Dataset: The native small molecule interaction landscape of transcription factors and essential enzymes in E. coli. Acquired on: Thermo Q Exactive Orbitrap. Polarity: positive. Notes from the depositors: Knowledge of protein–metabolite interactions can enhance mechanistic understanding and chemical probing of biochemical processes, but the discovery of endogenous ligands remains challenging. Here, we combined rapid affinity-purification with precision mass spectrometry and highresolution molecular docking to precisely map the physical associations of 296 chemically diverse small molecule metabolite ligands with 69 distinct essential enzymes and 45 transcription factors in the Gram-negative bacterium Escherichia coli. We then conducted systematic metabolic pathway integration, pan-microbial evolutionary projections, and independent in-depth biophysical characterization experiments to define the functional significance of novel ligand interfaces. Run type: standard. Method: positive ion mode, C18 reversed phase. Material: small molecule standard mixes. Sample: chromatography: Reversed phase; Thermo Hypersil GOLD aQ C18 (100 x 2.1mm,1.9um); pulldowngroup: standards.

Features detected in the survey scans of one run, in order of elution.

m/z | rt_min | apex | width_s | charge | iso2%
264.980 | 2.18 | 2.1e4 | 4 | - | -
205.001 | 2.18 | 1.8e4 | 19 | - | -
295.094 | 2.18 | 1.7e4 | 7 | - | -
442.626 | 2.18 | 1.6e4 | 14 | - | -
401.135 | 2.20 | 5.9e4 | 4 | - | -
225.144 | 2.20 | 4.2e4 | 4 | - | -
313.149 | 2.20 | 3.5e4 | 20 | - | -
227.175 | 2.20 | 2.8e4 | 34 | - | -
454.044 | 2.20 | 2.7e4 | 6 | - | -
182.977 | 2.20 | 2.0e4 | 20 | - | -
192.175 | 2.21 | 4.1e4 | 24 | - | -
167.070 | 2.21 | 2.1e4 | 97 | - | -
227.128 | 2.21 | 1.7e4 | 22 | - | -
353.991 | 2.25 | 1.7e5 | 10 | 1 | -
352.983 | 2.25 | 5.0e4 | 10 | - | -
314.045 | 2.25 | 3.7e4 | 8 | - | -
328.061 | 2.25 | 3.0e4 | 7 | - | -
262.983 | 2.25 | 2.4e4 | 6 | - | -
188.127 | 2.25 | 1.9e4 | 19 | - | -
197.077 | 2.25 | 1.9e4 | 6 | - | -
251.139 | 2.25 | 1.9e4 | 6 | - | -
322.952 | 2.25 | 1.7e4 | 72 | - | -
236.056 | 2.27 | 2.0e5 | 14 | 1 | -
237.621 | 2.27 | 6.6e4 | 7 | - | -
325.996 | 2.27 | 4.9e4 | 9 | - | -
387.203 | 2.27 | 4.3e4 | 18 | - | -
463.219 | 2.27 | 3.4e4 | 9 | - | -
154.050 | 2.27 | 2.9e4 | 12 | - | -
276.135 | 2.27 | 2.5e4 | 11 | - | -
485.812 | 2.27 | 2.1e4 | 6 | - | -
213.001 | 2.27 | 2.0e4 | 19 | - | -
281.248 | 2.27 | 2.0e4 | 88 | - | -
417.204 | 2.27 | 1.6e4 | 7 | - | -
218.045 | 2.29 | 2.0e5 | 14 | - | -
234.113 | 2.29 | 6.1e4 | 18 | - | -
307.985 | 2.29 | 3.2e4 | 9 | - | -
343.962 | 2.29 | 2.0e4 | 6 | - | -
286.871 | 2.29 | 2.0e4 | 7 | - | -
290.160 | 2.31 | 2.4e4 | 7 | - | -
206.995 | 2.31 | 2.2e4 | 57 | - | -
407.092 | 2.32 | 2.6e5 | 3 | - | -
280.995 | 2.32 | 2.3e5 | 5 | - | -
272.961 | 2.32 | 2.3e5 | 4 | - | -
421.107 | 2.32 | 2.2e5 | 3 | - | -
183.023 | 2.32 | 2.2e5 | 4 | - | -
303.066 | 2.32 | 2.0e5 | 5 | - | -
275.071 | 2.32 | 1.8e5 | 5 | - | -
239.000 | 2.32 | 1.8e5 | 5 | - | -
208.990 | 2.32 | 1.8e5 | 5 | - | -
421.143 | 2.32 | 1.7e5 | 6 | 1 | -
182.057 | 2.32 | 1.7e5 | 5 | - | -
335.037 | 2.32 | 1.6e5 | 4 | - | -
197.039 | 2.32 | 1.6e5 | 5 | - | -
309.045 | 2.32 | 1.4e5 | 5 | 1 | -
281.993 | 2.32 | 1.4e5 | 5 | - | -
277.066 | 2.32 | 1.3e5 | 5 | - | -
254.995 | 2.32 | 1.3e5 | 5 | - | -
285.028 | 2.32 | 1.2e5 | 5 | - | -
314.999 | 2.32 | 1.0e5 | 4 | - | -
342.040 | 2.32 | 9.7e4 | 5 | - | -
289.086 | 2.32 | 9.3e4 | 5 | - | -
333.009 | 2.32 | 9.3e4 | 5 | - | -
236.985 | 2.32 | 9.2e4 | 4 | - | -
242.037 | 2.32 | 8.7e4 | 5 | - | -
295.998 | 2.32 | 8.4e4 | 5 | - | -
286.986 | 2.32 | 8.3e4 | 5 | - | -
212.985 | 2.32 | 7.9e4 | 5 | - | -
400.926 | 2.32 | 7.8e4 | 4 | - | -
291.034 | 2.32 | 7.8e4 | 5 | - | -
251.040 | 2.32 | 7.2e4 | 5 | - | -
211.018 | 2.32 | 7.1e4 | 5 | - | -
274.958 | 2.32 | 6.7e4 | 4 | - | -
205.047 | 2.32 | 5.9e4 | 4 | - | -
269.011 | 2.32 | 5.9e4 | 5 | - | -
192.995 | 2.32 | 5.4e4 | 4 | - | -
279.987 | 2.32 | 5.1e4 | 4 | - | -
270.032 | 2.32 | 5.1e4 | 4 | - | -
286.014 | 2.32 | 4.7e4 | 6 | - | -
213.005 | 2.32 | 4.4e4 | 4 | - | -
181.050 | 2.32 | 4.2e4 | 8 | - | -
344.228 | 2.32 | 4.2e4 | 8 | - | -
204.959 | 2.32 | 3.6e4 | 5 | - | -
314.009 | 2.32 | 3.5e4 | 6 | - | -
379.048 | 2.34 | 2.3e5 | 4 | - | -
277.042 | 2.34 | 1.3e5 | 5 | - | -
277.988 | 2.34 | 1.1e5 | 5 | - | -
401.054 | 2.34 | 1.1e5 | 4 | - | -
315.082 | 2.34 | 1.0e5 | 5 | - | -
206.081 | 2.34 | 1.0e5 | 4 | - | -
468.059 | 2.34 | 8.5e4 | 5 | - | -
361.058 | 2.34 | 7.6e4 | 4 | - | -
253.987 | 2.34 | 7.6e4 | 5 | - | -
237.008 | 2.34 | 6.6e4 | 6 | - | -
393.027 | 2.34 | 6.5e4 | 5 | - | -
355.068 | 2.34 | 6.2e4 | 7 | - | -
278.009 | 2.34 | 4.6e4 | 5 | - | -
301.067 | 2.34 | 4.0e4 | 4 | - | -
324.032 | 2.34 | 4.0e4 | 6 | - | -
350.946 | 2.34 | 2.6e4 | 8 | - | -
316.015 | 2.36 | 2.4e5 | 5 | 1 | -
377.129 | 2.36 | 2.3e5 | 4 | - | -
260.034 | 2.36 | 2.2e5 | 6 | - | -
370.071 | 2.36 | 2.2e5 | 4 | - | -
181.095 | 2.36 | 2.1e5 | 5 | - | -
373.079 | 2.36 | 2.1e5 | 4 | - | -
281.027 | 2.36 | 2.1e5 | 6 | - | -
235.049 | 2.36 | 2.0e5 | 6 | - | -
281.071 | 2.36 | 2.0e5 | 5 | - | -
393.075 | 2.36 | 2.0e5 | 4 | - | -
306.030 | 2.36 | 1.9e5 | 6 | - | -
235.066 | 2.36 | 1.8e5 | 5 | - | -
270.009 | 2.36 | 1.8e5 | 4 | - | -
174.079 | 2.36 | 1.8e5 | 6 | - | -
251.022 | 2.36 | 1.7e5 | 6 | - | -
201.995 | 2.36 | 1.7e5 | 5 | - | -
263.061 | 2.36 | 1.7e5 | 4 | - | -
388.071 | 2.36 | 1.6e5 | 4 | - | -
409.145 | 2.36 | 1.5e5 | 4 | - | -
245.031 | 2.36 | 1.5e5 | 6 | - | -
250.977 | 2.36 | 1.5e5 | 6 | - | -
379.069 | 2.36 | 1.5e5 | 4 | - | -
374.077 | 2.36 | 1.5e5 | 4 | - | -
387.084 | 2.36 | 1.5e5 | 4 | - | -
273.016 | 2.36 | 1.4e5 | 6 | - | -
343.124 | 2.36 | 1.4e5 | 4 | - | -
176.084 | 2.36 | 1.4e5 | 6 | - | -
259.010 | 2.36 | 1.3e5 | 6 | - | -
237.071 | 2.36 | 1.3e5 | 6 | - | -
405.124 | 2.36 | 1.3e5 | 4 | - | -
203.049 | 2.36 | 1.3e5 | 4 | - | -
265.038 | 2.36 | 1.3e5 | 4 | - | -
267.037 | 2.36 | 1.3e5 | 5 | - | -
388.083 | 2.36 | 1.3e5 | 4 | - | -
355.174 | 2.36 | 1.1e5 | 4 | - | -
430.083 | 2.36 | 1.1e5 | 4 | - | -
223.056 | 2.36 | 1.1e5 | 6 | - | -
278.045 | 2.36 | 1.0e5 | 5 | - | -
242.995 | 2.36 | 1.0e5 | 5 | - | -
215.000 | 2.36 | 1.0e5 | 5 | - | -
263.071 | 2.36 | 8.9e4 | 6 | - | -
228.008 | 2.36 | 8.5e4 | 5 | - | -
199.028 | 2.36 | 8.4e4 | 4 | - | -
173.071 | 2.36 | 8.2e4 | 12 | - | -
243.062 | 2.36 | 8.1e4 | 5 | - | -
292.014 | 2.36 | 8.1e4 | 6 | - | -
295.042 | 2.36 | 7.9e4 | 5 | - | -
260.009 | 2.36 | 7.5e4 | 5 | - | -
246.028 | 2.36 | 7.5e4 | 5 | - | -
167.089 | 2.36 | 7.3e4 | 5 | - | -
309.058 | 2.36 | 7.3e4 | 4 | - | -
313.079 | 2.36 | 7.1e4 | 4 | - | -
262.988 | 2.36 | 7.0e4 | 4 | - | -
245.021 | 2.36 | 6.3e4 | 4 | - | -
428.993 | 2.36 | 6.2e4 | 4 | - | -
295.087 | 2.36 | 6.1e4 | 4 | - | -
360.930 | 2.36 | 6.0e4 | 6 | - | -
232.003 | 2.36 | 6.0e4 | 4 | - | -
279.007 | 2.36 | 5.9e4 | 5 | - | -
220.006 | 2.36 | 5.9e4 | 5 | - | -
213.043 | 2.36 | 5.8e4 | 5 | - | -
404.957 | 2.36 | 5.6e4 | 4 | - | -
292.051 | 2.36 | 5.4e4 | 4 | - | -
259.998 | 2.36 | 5.3e4 | 5 | - | -
299.037 | 2.36 | 5.3e4 | 7 | - | -
331.054 | 2.36 | 5.3e4 | 4 | - | -
252.974 | 2.36 | 5.1e4 | 5 | - | -
269.033 | 2.36 | 4.8e4 | 5 | - | -
291.056 | 2.36 | 4.8e4 | 4 | - | -
378.941 | 2.36 | 4.7e4 | 5 | - | -
253.022 | 2.36 | 4.6e4 | 5 | - | -
232.014 | 2.36 | 4.6e4 | 5 | - | -
268.987 | 2.36 | 4.3e4 | 4 | - | -
380.996 | 2.36 | 4.3e4 | 5 | - | -
302.129 | 2.36 | 4.2e4 | 6 | - | -
291.019 | 2.36 | 4.2e4 | 4 | - | -
347.151 | 2.36 | 3.6e4 | 4 | - | -
234.021 | 2.36 | 3.5e4 | 4 | - | -
332.935 | 2.36 | 3.5e4 | 5 | - | -
241.216 | 2.36 | 2.5e4 | 153 | - | -
368.913 | 2.36 | 2.2e4 | 5 | - | -
191.082 | 2.38 | 4.5e4 | 8 | - | -
391.949 | 2.38 | 4.5e4 | 5 | - | -
455.193 | 2.38 | 4.1e4 | 4 | - | -
613.013 | 2.39 | 2.0e5 | 4 | - | -
611.015 | 2.39 | 1.8e5 | 4 | - | -
403.031 | 2.39 | 6.5e4 | 4 | - | -
488.915 | 2.41 | 1.9e5 | 4 | - | -
418.043 | 2.41 | 1.6e5 | 4 | - | -
486.919 | 2.41 | 1.5e5 | 4 | - | -
454.936 | 2.41 | 1.4e5 | 4 | - | -
312.933 | 2.41 | 1.4e5 | 4 | - | -
422.998 | 2.41 | 1.4e5 | 5 | - | -
198.992 | 2.41 | 1.2e5 | 4 | - | -
490.913 | 2.41 | 9.8e4 | 4 | - | -
500.944 | 2.41 | 9.5e4 | 4 | - | -
314.930 | 2.41 | 9.0e4 | 4 | - | -
480.975 | 2.41 | 8.6e4 | 4 | - | -
482.972 | 2.41 | 8.6e4 | 4 | - | -
498.947 | 2.41 | 8.2e4 | 4 | - | -
200.990 | 2.41 | 8.2e4 | 4 | - | -
174.969 | 2.41 | 7.4e4 | 4 | - | -
405.027 | 2.41 | 6.1e4 | 7 | - | -
182.979 | 2.41 | 5.6e4 | 4 | - | -
440.988 | 2.41 | 5.2e4 | 4 | - | -
216.064 | 2.41 | 5.0e4 | 4 | - | -
438.991 | 2.41 | 4.5e4 | 4 | - | -
234.030 | 2.41 | 4.4e4 | 4 | - | -
216.019 | 2.41 | 4.1e4 | 4 | - | -
183.912 | 2.41 | 2.2e4 | 20 | - | -
453.166 | 2.43 | 2.5e5 | 7 | 1 | -
192.962 | 2.43 | 2.1e4 | 55 | - | -
429.214 | 2.45 | 8.1e4 | 6 | 1 | -
220.884 | 2.45 | 2.0e4 | 11 | - | -
293.175 | 2.45 | 1.6e4 | 10 | - | -
167.070 | 2.47 | 2.4e5 | 6 | - | -
245.060 | 2.47 | 2.1e5 | 4 | - | -
227.971 | 2.47 | 1.6e5 | 4 | - | -
208.953 | 2.47 | 1.4e5 | 4 | - | -
285.006 | 2.47 | 1.4e5 | 6 | - | -
171.102 | 2.47 | 1.2e5 | 20 | - | -
269.024 | 2.47 | 1.2e5 | 4 | - | -
255.018 | 2.47 | 1.0e5 | 4 | - | -
227.000 | 2.47 | 9.5e4 | 4 | - | -
268.995 | 2.47 | 9.3e4 | 4 | - | -
241.029 | 2.47 | 9.2e4 | 6 | - | -
209.961 | 2.47 | 8.7e4 | 4 | - | -
224.985 | 2.47 | 8.4e4 | 4 | - | -
262.958 | 2.47 | 8.3e4 | 6 | - | -
269.982 | 2.47 | 7.9e4 | 6 | - | -
256.003 | 2.47 | 7.8e4 | 4 | - | -
241.987 | 2.47 | 7.8e4 | 6 | - | -
283.998 | 2.47 | 7.3e4 | 4 | - | -
223.976 | 2.47 | 6.2e4 | 4 | - | -
269.993 | 2.47 | 6.0e4 | 4 | - | -
223.940 | 2.47 | 5.4e4 | 4 | - | -
274.977 | 2.47 | 5.0e4 | 6 | - | -
311.994 | 2.47 | 4.9e4 | 4 | - | -
250.984 | 2.47 | 4.8e4 | 4 | - | -
222.969 | 2.47 | 4.8e4 | 4 | - | -
213.034 | 2.47 | 4.6e4 | 9 | - | -
273.055 | 2.47 | 4.4e4 | 4 | - | -
242.951 | 2.47 | 4.2e4 | 4 | - | -
274.986 | 2.47 | 4.1e4 | 6 | - | -
226.964 | 2.47 | 3.2e4 | 4 | - | -
227.050 | 2.47 | 3.0e4 | 4 | - | -
285.863 | 2.47 | 2.6e4 | 28 | - | -
257.011 | 2.47 | 2.5e4 | 6 | - | -
330.994 | 2.47 | 2.3e4 | 6 | - | -
439.844 | 2.47 | 2.2e4 | 53 | - | -
236.977 | 2.47 | 1.9e4 | 27 | - | -
279.918 | 2.47 | 1.7e4 | 9 | - | -
340.260 | 2.49 | 1.3e5 | 8 | 1 | -
180.984 | 2.49 | 7.7e4 | 29 | - | -
388.255 | 2.49 | 5.4e4 | 6 | - | -
371.228 | 2.49 | 4.3e4 | 8 | - | -
302.905 | 2.49 | 3.7e4 | 30 | - | -
186.928 | 2.49 | 2.4e4 | 30 | - | -
269.044 | 2.49 | 2.2e4 | 22 | - | -
327.864 | 2.49 | 2.2e4 | 27 | - | -
279.946 | 2.49 | 1.8e4 | 27 | - | -
200.952 | 2.49 | 1.7e4 | 27 | - | -
206.988 | 2.49 | 1.6e4 | 8 | - | -
317.102 | 2.50 | 5.6e4 | 4 | - | -
241.955 | 2.50 | 2.1e4 | 27 | - | -
236.878 | 2.50 | 2.0e4 | 27 | - | -
152.071 | 2.52 | 4.7e4 | 4 | - | -
272.855 | 2.52 | 3.9e4 | 28 | - | -
176.985 | 2.52 | 2.4e4 | 27 | - | -
240.939 | 2.52 | 2.0e4 | 29 | - | -
251.637 | 2.54 | 2.1e5 | 5 | 2 | -
232.004 | 2.54 | 2.7e4 | 4 | - | -
502.266 | 2.54 | 2.3e4 | 4 | - | -
229.012 | 2.54 | 2.0e4 | 27 | - | -
205.016 | 2.56 | 2.6e5 | 5 | - | -
226.053 | 2.56 | 1.4e5 | 5 | - | -
204.008 | 2.56 | 9.6e4 | 4 | - | -
193.065 | 2.56 | 8.6e4 | 4 | - | -
218.024 | 2.56 | 7.1e4 | 5 | - | -
187.005 | 2.56 | 6.5e4 | 5 | - | -
273.087 | 2.56 | 6.0e4 | 5 | - | -
232.993 | 2.56 | 5.4e4 | 5 | - | -
175.055 | 2.56 | 5.2e4 | 5 | - | -
227.040 | 2.56 | 4.6e4 | 4 | - | -
222.019 | 2.56 | 4.3e4 | 4 | - | -
203.050 | 2.56 | 3.6e4 | 5 | - | -
242.116 | 2.56 | 3.3e4 | 7 | - | -
483.224 | 2.56 | 3.1e4 | 5 | - | -
426.155 | 2.56 | 2.3e4 | 14 | - | -
253.032 | 2.56 | 2.0e4 | 4 | - | -
320.922 | 2.56 | 1.7e4 | 26 | - | -
218.995 | 2.56 | 1.7e4 | 4 | - | -
166.086 | 2.58 | 5.5e4 | 5 | - | -
287.103 | 2.58 | 2.5e4 | 4 | - | -
173.023 | 2.58 | 2.2e4 | 31 | - | -
533.132 | 2.58 | 1.7e4 | 20 | - | -
341.916 | 2.58 | 1.7e4 | 16 | - | -
254.097 | 2.59 | 1.9e5 | 5 | - | -
378.064 | 2.59 | 1.4e5 | 4 | - | -
403.132 | 2.59 | 1.3e5 | 5 | - | -
292.067 | 2.59 | 1.1e5 | 4 | - | -
344.074 | 2.59 | 9.4e4 | 4 | - | -
375.137 | 2.59 | 6.7e4 | 4 | - | -
294.065 | 2.59 | 5.5e4 | 4 | - | -
355.036 | 2.59 | 5.1e4 | 4 | - | -
326.081 | 2.59 | 5.1e4 | 4 | - | -
383.996 | 2.59 | 5.1e4 | 4 | - | -
242.077 | 2.59 | 4.4e4 | 4 | - | -
340.052 | 2.59 | 3.9e4 | 4 | - | -
453.860 | 2.59 | 3.0e4 | 31 | - | -
251.995 | 2.59 | 2.7e4 | 4 | - | -
182.096 | 2.59 | 2.7e4 | 79 | - | -
279.159 | 2.59 | 2.7e4 | 122 | - | -
407.969 | 2.59 | 2.2e4 | 4 | - | -
417.204 | 2.59 | 2.2e4 | 9 | - | -
324.877 | 2.59 | 2.0e4 | 27 | - | -
284.894 | 2.59 | 1.7e4 | 16 | - | -
179.949 | 2.59 | 1.7e4 | 13 | - | -
232.973 | 2.59 | 1.6e4 | 16 | - | -
471.134 | 2.61 | 2.4e5 | 4 | - | -
356.025 | 2.61 | 2.4e5 | 5 | 1 | -
337.025 | 2.61 | 2.0e5 | 5 | - | -
341.019 | 2.61 | 2.0e5 | 4 | - | -
327.040 | 2.61 | 2.0e5 | 4 | - | -
332.061 | 2.61 | 2.0e5 | 4 | - | -
323.019 | 2.61 | 1.8e5 | 4 | - | -
344.038 | 2.61 | 1.8e5 | 4 | - | -
298.060 | 2.61 | 1.8e5 | 5 | 1 | -
160.076 | 2.61 | 1.6e5 | 5 | - | -
351.040 | 2.61 | 1.6e5 | 5 | - | -
423.941 | 2.61 | 1.2e5 | 4 | - | -
365.020 | 2.61 | 1.1e5 | 4 | - | -
230.100 | 2.61 | 1.1e5 | 4 | - | -
241.122 | 2.61 | 1.1e5 | 4 | - | -
328.012 | 2.61 | 1.0e5 | 4 | - | -
262.039 | 2.61 | 9.1e4 | 4 | - | -
310.038 | 2.61 | 8.4e4 | 5 | - | -
306.006 | 2.61 | 8.1e4 | 4 | - | -
310.077 | 2.61 | 8.0e4 | 4 | - | -
432.280 | 2.61 | 7.7e4 | 4 | - | -
431.923 | 2.61 | 7.2e4 | 4 | - | -
296.022 | 2.61 | 7.0e4 | 4 | - | -
268.076 | 2.61 | 6.0e4 | 4 | - | -
454.960 | 2.61 | 5.7e4 | 4 | - | -
179.030 | 2.61 | 5.2e4 | 70 | - | -
286.180 | 2.61 | 4.7e4 | 4 | - | -
250.065 | 2.61 | 4.5e4 | 4 | - | -
327.014 | 2.61 | 4.0e4 | 5 | - | -
415.254 | 2.61 | 3.4e4 | 5 | - | -
341.056 | 2.61 | 3.1e4 | 4 | - | -
264.087 | 2.61 | 3.0e4 | 13 | - | -
387.043 | 2.61 | 2.8e4 | 4 | - | -
397.187 | 2.61 | 2.5e4 | 12 | - | -
262.047 | 2.61 | 2.4e4 | 10 | - | -
197.081 | 2.61 | 2.2e4 | 22 | - | -
296.113 | 2.61 | 1.7e4 | 12 | - | -
218.093 | 2.63 | 1.3e5 | 5 | - | -
312.102 | 2.63 | 1.2e5 | 4 | - | -
276.134 | 2.63 | 1.2e5 | 6 | - | -
342.019 | 2.63 | 1.1e5 | 5 | - | -
326.118 | 2.63 | 7.9e4 | 4 | - | -
308.080 | 2.63 | 6.6e4 | 4 | - | -
258.131 | 2.63 | 4.8e4 | 4 | - | -
250.107 | 2.63 | 4.1e4 | 5 | - | -
323.045 | 2.63 | 3.9e4 | 6 | - | -
262.983 | 2.63 | 3.6e4 | 29 | - | -
181.086 | 2.63 | 2.2e4 | 26 | - | -
467.875 | 2.63 | 1.8e4 | 27 | - | -
214.107 | 2.65 | 1.6e5 | 5 | - | -
332.043 | 2.65 | 1.5e5 | 5 | - | -
186.113 | 2.65 | 7.5e4 | 5 | - | -
290.070 | 2.65 | 5.7e4 | 4 | - | -
304.047 | 2.65 | 5.4e4 | 4 | - | -
347.046 | 2.65 | 3.8e4 | 4 | - | -
338.068 | 2.65 | 2.7e4 | 10 | - | -
340.097 | 2.65 | 2.6e4 | 4 | - | -
295.921 | 2.65 | 1.9e4 | 27 | - | -
294.164 | 2.67 | 1.0e5 | 12 | - | -
387.203 | 2.67 | 7.8e4 | 9 | - | -
182.065 | 2.67 | 3.7e4 | 69 | - | -
188.127 | 2.67 | 3.5e4 | 9 | - | -
268.934 | 2.67 | 3.3e4 | 29 | - | -
248.901 | 2.67 | 3.3e4 | 91 | - | -
274.165 | 2.67 | 2.1e4 | 8 | - | -
217.032 | 2.68 | 1.0e5 | 59 | - | -
222.000 | 2.68 | 3.4e4 | 28 | - | -
193.050 | 2.68 | 3.0e4 | 16 | - | -
485.812 | 2.68 | 2.1e4 | 27 | - | -
316.920 | 2.68 | 1.8e4 | 22 | - | -
236.016 | 2.68 | 1.8e4 | 25 | - | -
198.952 | 2.68 | 1.7e4 | 12 | - | -
318.110 | 2.68 | 1.7e4 | 10 | - | -
476.307 | 2.70 | 6.7e4 | 4 | - | -
225.076 | 2.70 | 3.7e4 | 12 | - | -
172.133 | 2.70 | 2.5e4 | 7 | - | -
385.176 | 2.72 | 7.2e4 | 6 | - | -
195.065 | 2.72 | 3.4e4 | 16 | - | -
227.050 | 2.74 | 2.4e5 | 6 | 1 | -
189.052 | 2.74 | 2.3e5 | 7 | 1 | -
256.966 | 2.74 | 2.2e5 | 6 | - | -
224.013 | 2.74 | 2.1e5 | 6 | - | -
